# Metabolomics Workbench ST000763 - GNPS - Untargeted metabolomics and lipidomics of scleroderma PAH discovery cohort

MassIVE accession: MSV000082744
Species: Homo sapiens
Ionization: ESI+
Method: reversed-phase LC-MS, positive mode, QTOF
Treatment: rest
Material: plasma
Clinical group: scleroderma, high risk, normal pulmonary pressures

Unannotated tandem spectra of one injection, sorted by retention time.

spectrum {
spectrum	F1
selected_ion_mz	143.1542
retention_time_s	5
ProductMz & Abund \\
101.103 & 100 \\
59.060 & 90 \\
84.078 & 51 \\
102.088 & 18 \\
}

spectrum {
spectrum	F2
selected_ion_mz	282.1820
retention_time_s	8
ProductMz & Abund \\
180.970 & 100 \\
223.097 & 31 \\
240.157 & 25 \\
161.995 & 24 \\
199.133 & 20 \\
181.051 & 19 \\
223.133 & 19 \\
139.008 & 18 \\
265.151 & 15 \\
181.090 & 15 \\
139.080 & 14 \\
240.126 & 13 \\
84.079 & 13 \\
247.108 & 12 \\
222.146 & 12 \\
88.109 & 11 \\
127.081 & 11 \\
264.191 & 10 \\
205.131 & 10 \\
180.104 & 9 \\
247.154 & 9 \\
222.114 & 9 \\
241.024 & 8 \\
100.970 & 8 \\
265.117 & 8 \\
198.079 & 8 \\
153.094 & 8 \\
197.125 & 7 \\
}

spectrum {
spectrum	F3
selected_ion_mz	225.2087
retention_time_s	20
ProductMz & Abund \\
102.128 & 100 \\
207.044 & 29 \\
225.210 & 24 \\
151.053 & 22 \\
88.113 & 17 \\
208.061 & 9 \\
179.049 & 8 \\
207.104 & 6 \\
60.083 & 6 \\
123.054 & 6 \\
166.055 & 5 \\
141.067 & 5 \\
183.112 & 5 \\
183.074 & 5 \\
166.098 & 5 \\
162.056 & 4 \\
}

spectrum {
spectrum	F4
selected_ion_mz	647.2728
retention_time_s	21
ProductMz & Abund \\
315.134 & 100 \\
629.224 & 93 \\
615.246 & 64 \\
529.208 & 56 \\
587.213 & 40 \\
443.146 & 37 \\
333.109 & 25 \\
315.097 & 25 \\
341.113 & 18 \\
442.161 & 17 \\
347.158 & 17 \\
511.194 & 16 \\
298.107 & 15 \\
331.127 & 14 \\
630.207 & 14 \\
205.096 & 14 \\
425.135 & 13 \\
547.215 & 13 \\
569.203 & 12 \\
289.117 & 11 \\
299.103 & 10 \\
424.153 & 10 \\
530.192 & 10 \\
188.070 & 10 \\
468.172 & 9 \\
270.113 & 9 \\
611.128 & 8 \\
512.186 & 7 \\
}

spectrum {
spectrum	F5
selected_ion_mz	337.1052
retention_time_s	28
ProductMz & Abund \\
239.101 & 100 \\
255.104 & 94 \\
238.119 & 77 \\
268.000 & 67 \\
284.025 & 45 \\
84.083 & 43 \\
255.076 & 42 \\
276.959 & 39 \\
319.184 & 32 \\
295.223 & 30 \\
156.133 & 29 \\
277.103 & 29 \\
255.082 & 28 \\
255.133 & 28 \\
255.147 & 28 \\
254.151 & 28 \\
201.050 & 25 \\
101.118 & 24 \\
277.083 & 20 \\
239.078 & 18 \\
238.145 & 18 \\
96.925 & 17 \\
217.089 & 17 \\
88.110 & 17 \\
176.877 & 16 \\
161.092 & 15 \\
}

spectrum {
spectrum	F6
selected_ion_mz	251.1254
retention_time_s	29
ProductMz & Abund \\
251.128 & 100 \\
209.118 & 96 \\
233.156 & 26 \\
233.114 & 20 \\
149.023 & 20 \\
133.067 & 15 \\
121.026 & 13 \\
209.150 & 8 \\
205.088 & 8 \\
59.052 & 8 \\
191.139 & 8 \\
131.088 & 8 \\
191.111 & 6 \\
175.141 & 6 \\
167.089 & 6 \\
149.060 & 6 \\
135.044 & 5 \\
121.102 & 5 \\
205.123 & 5 \\
113.060 & 5 \\
91.054 & 4 \\
153.055 & 4 \\
149.095 & 4 \\
147.077 & 4 \\
}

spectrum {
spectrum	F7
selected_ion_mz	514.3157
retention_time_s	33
ProductMz & Abund \\
514.315 & 100 \\
100.114 & 37 \\
415.211 & 32 \\
119.086 & 19 \\
135.080 & 4 \\
83.087 & 4 \\
281.138 & 4 \\
55.058 & 2 \\
512.678 & 1 \\
}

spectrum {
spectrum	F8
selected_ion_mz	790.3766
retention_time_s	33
ProductMz & Abund \\
387.180 & 100 \\
404.206 & 64 \\
790.378 & 25 \\
267.125 & 8 \\
105.071 & 6 \\
415.207 & 5 \\
376.232 & 5 \\
437.197 & 4 \\
}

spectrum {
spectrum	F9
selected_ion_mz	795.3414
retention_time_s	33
ProductMz & Abund \\
409.163 & 100 \\
381.225 & 93 \\
380.222 & 77 \\
453.169 & 41 \\
437.190 & 15 \\
381.169 & 6 \\
409.237 & 6 \\
}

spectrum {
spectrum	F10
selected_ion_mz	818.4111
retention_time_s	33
ProductMz & Abund \\
415.211 & 100 \\
432.238 & 46 \\
387.180 & 26 \\
818.409 & 24 \\
404.206 & 14 \\
119.086 & 11 \\
281.138 & 6 \\
}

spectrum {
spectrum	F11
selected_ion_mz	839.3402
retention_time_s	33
ProductMz & Abund \\
453.167 & 100 \\
425.136 & 26 \\
839.338 & 14 \\
}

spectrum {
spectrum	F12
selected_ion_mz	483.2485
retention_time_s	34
ProductMz & Abund \\
483.247 & 100 \\
415.210 & 26 \\
69.046 & 24 \\
119.089 & 15 \\
466.108 & 5 \\
448.291 & 5 \\
429.302 & 5 \\
283.169 & 3 \\
97.078 & 3 \\
133.061 & 3 \\
171.086 & 2 \\
430.310 & 1 \\
412.315 & 1 \\
}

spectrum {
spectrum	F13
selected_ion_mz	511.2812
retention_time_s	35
ProductMz & Abund \\
97.077 & 100 \\
453.167 & 100 \\
511.285 & 76 \\
449.101 & 20 \\
437.199 & 10 \\
}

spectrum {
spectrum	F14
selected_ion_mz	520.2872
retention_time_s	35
ProductMz & Abund \\
438.195 & 100 \\
479.128 & 59 \\
106.085 & 13 \\
437.194 & 10 \\
503.204 & 4 \\
}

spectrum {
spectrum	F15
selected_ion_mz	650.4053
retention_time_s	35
ProductMz & Abund \\
650.403 & 100 \\
219.174 & 55 \\
235.181 & 26 \\
415.212 & 24 \\
236.184 & 17 \\
432.235 & 7 \\
437.193 & 5 \\
119.085 & 5 \\
236.135 & 3 \\
454.170 & 3 \\
387.182 & 3 \\
438.195 & 2 \\
}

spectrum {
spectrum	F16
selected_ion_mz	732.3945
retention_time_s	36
ProductMz & Abund \\
415.211 & 100 \\
432.237 & 55 \\
318.300 & 24 \\
318.190 & 16 \\
732.393 & 13 \\
119.086 & 13 \\
301.166 & 6 \\
281.137 & 5 \\
438.195 & 5 \\
437.191 & 5 \\
453.166 & 4 \\
}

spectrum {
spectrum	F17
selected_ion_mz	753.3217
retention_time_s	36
ProductMz & Abund \\
453.166 & 100 \\
339.120 & 32 \\
438.197 & 22 \\
437.192 & 20 \\
439.200 & 16 \\
753.314 & 12 \\
}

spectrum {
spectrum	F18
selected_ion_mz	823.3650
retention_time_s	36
ProductMz & Abund \\
437.193 & 100 \\
823.362 & 28 \\
409.161 & 21 \\
}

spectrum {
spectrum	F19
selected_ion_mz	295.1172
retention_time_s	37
ProductMz & Abund \\
133.064 & 100 \\
295.121 & 69 \\
277.214 & 21 \\
105.071 & 12 \\
149.023 & 9 \\
151.080 & 8 \\
161.101 & 7 \\
249.219 & 7 \\
277.110 & 6 \\
135.120 & 5 \\
194.095 & 5 \\
193.105 & 5 \\
121.099 & 5 \\
133.102 & 5 \\
253.164 & 5 \\
127.038 & 5 \\
}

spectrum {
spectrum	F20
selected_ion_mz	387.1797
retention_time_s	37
ProductMz & Abund \\
387.184 & 100 \\
105.071 & 61 \\
331.130 & 27 \\
175.015 & 11 \\
121.065 & 11 \\
267.122 & 5 \\
275.065 & 4 \\
231.075 & 3 \\
119.048 & 3 \\
}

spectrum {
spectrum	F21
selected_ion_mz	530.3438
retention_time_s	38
ProductMz & Abund \\
341.114 & 100 \\
116.144 & 84 \\
512.187 & 43 \\
513.358 & 33 \\
530.346 & 16 \\
116.109 & 14 \\
443.198 & 11 \\
471.146 & 9 \\
395.123 & 8 \\
88.114 & 8 \\
409.147 & 7 \\
342.101 & 7 \\
417.216 & 7 \\
494.178 & 6 \\
470.176 & 6 \\
484.191 & 6 \\
190.087 & 6 \\
528.510 & 6 \\
323.108 & 6 \\
133.082 & 6 \\
133.087 & 5 \\
299.100 & 5 \\
415.263 & 5 \\
119.085 & 5 \\
314.101 & 4 \\
89.060 & 4 \\
}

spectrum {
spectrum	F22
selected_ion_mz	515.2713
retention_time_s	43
ProductMz & Abund \\
100.113 & 100 \\
416.216 & 91 \\
101.112 & 58 \\
119.086 & 39 \\
415.211 & 24 \\
120.090 & 15 \\
83.087 & 9 \\
135.082 & 8 \\
281.139 & 6 \\
282.143 & 5 \\
513.684 & 4 \\
}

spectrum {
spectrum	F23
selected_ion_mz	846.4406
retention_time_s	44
ProductMz & Abund \\
415.211 & 100 \\
432.237 & 38 \\
846.439 & 14 \\
119.086 & 12 \\
281.139 & 11 \\
135.081 & 5 \\
}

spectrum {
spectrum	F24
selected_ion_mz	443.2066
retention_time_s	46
ProductMz & Abund \\
443.208 & 100 \\
119.087 & 74 \\
398.205 & 12 \\
147.118 & 12 \\
135.082 & 5 \\
425.343 & 5 \\
339.001 & 4 \\
133.064 & 3 \\
263.129 & 3 \\
120.092 & 3 \\
}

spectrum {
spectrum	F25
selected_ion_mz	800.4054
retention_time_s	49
ProductMz & Abund \\
415.210 & 100 \\
369.183 & 55 \\
386.211 & 26 \\
432.237 & 24 \\
800.406 & 16 \\
119.087 & 11 \\
313.120 & 10 \\
281.137 & 5 \\
}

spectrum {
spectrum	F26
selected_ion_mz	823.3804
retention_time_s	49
ProductMz & Abund \\
437.193 & 100 \\
823.379 & 57 \\
409.172 & 38 \\
438.197 & 14 \\
408.183 & 10 \\
439.198 & 9 \\
407.182 & 8 \\
455.169 & 6 \\
453.168 & 5 \\
}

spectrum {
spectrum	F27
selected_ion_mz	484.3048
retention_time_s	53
ProductMz & Abund \\
484.306 & 100 \\
88.114 & 19 \\
100.114 & 13 \\
431.351 & 8 \\
449.363 & 6 \\
403.355 & 6 \\
251.128 & 5 \\
413.341 & 4 \\
467.371 & 4 \\
133.066 & 4 \\
88.078 & 2 \\
389.343 & 2 \\
83.088 & 1 \\
385.204 & 1 \\
397.204 & 1 \\
467.396 & 1 \\
405.340 & 1 \\
466.362 & 1 \\
}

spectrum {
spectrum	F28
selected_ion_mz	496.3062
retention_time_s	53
ProductMz & Abund \\
496.304 & 100 \\
100.113 & 15 \\
397.205 & 5 \\
437.192 & 3 \\
119.085 & 3 \\
283.179 & 3 \\
263.126 & 2 \\
438.203 & 2 \\
479.369 & 1 \\
83.089 & 1 \\
461.370 & 1 \\
438.180 & 1 \\
479.234 & 1 \\
199.108 & 1 \\
197.189 & 1 \\
}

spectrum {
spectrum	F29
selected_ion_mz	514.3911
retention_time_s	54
ProductMz & Abund \\
100.113 & 100 \\
415.213 & 78 \\
119.087 & 37 \\
281.140 & 9 \\
135.082 & 9 \\
514.391 & 8 \\
83.087 & 8 \\
497.367 & 6 \\
}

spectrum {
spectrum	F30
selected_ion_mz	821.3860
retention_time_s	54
ProductMz & Abund \\
407.184 & 100 \\
437.194 & 86 \\
821.385 & 39 \\
453.164 & 6 \\
}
